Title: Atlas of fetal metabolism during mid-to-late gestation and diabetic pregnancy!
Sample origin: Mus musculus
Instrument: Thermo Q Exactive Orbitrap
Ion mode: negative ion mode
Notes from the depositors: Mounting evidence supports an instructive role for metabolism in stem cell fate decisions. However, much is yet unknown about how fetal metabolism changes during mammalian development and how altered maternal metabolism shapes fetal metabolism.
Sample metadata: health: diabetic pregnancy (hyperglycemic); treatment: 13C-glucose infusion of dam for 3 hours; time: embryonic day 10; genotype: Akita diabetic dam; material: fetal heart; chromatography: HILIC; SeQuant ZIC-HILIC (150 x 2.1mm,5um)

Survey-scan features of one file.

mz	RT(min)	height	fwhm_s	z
568.056	9.63	1.6e5	21	1
571.067	9.63	1.5e5	21	1
182.996	9.63	1.1e5	45	-
289.115	9.63	1.1e5	17	-
282.020	9.63	9.5e4	21	2
128.984	9.63	8.1e4	21	-
228.996	9.63	7.0e4	24	-
609.012	9.63	5.6e4	21	1
280.959	9.63	4.7e4	21	-
184.989	9.63	3.4e4	31	-
602.995	9.63	3.1e4	13	-
590.040	9.63	2.8e4	17	-
241.011	9.63	2.7e4	24	-
593.049	9.63	2.6e4	17	-
169.013	9.63	2.1e4	17	-
314.018	9.63	1.9e4	86	-
149.023	9.63	1.9e4	21	-
630.993	9.63	1.8e4	13	-
211.024	9.63	1.8e4	31	-
299.044	9.63	1.8e4	17	-
221.030	9.63	1.8e4	49	-
252.018	9.63	1.6e4	13	-
97.028	9.63	1.6e4	21	-
271.034	9.63	1.4e4	13	-
132.966	9.63	1.1e4	45	-
234.004	9.63	1.1e4	21	-
139.014	9.69	2.4e5	21	-
195.991	9.69	1.4e5	17	-
183.003	9.69	1.4e5	21	-
197.020	9.69	7.7e4	28	-
94.992	9.69	5.8e4	55	-
178.902	9.69	3.9e4	66	-
152.001	9.69	3.1e4	17	-
189.040	9.69	2.8e4	21	-
190.013	9.69	2.8e4	41	-
174.967	9.69	2.7e4	17	-
211.001	9.69	2.0e4	14	-
176.019	9.69	2.0e4	14	-
312.172	9.69	1.2e4	49	-
99.970	9.69	1.1e4	31	-
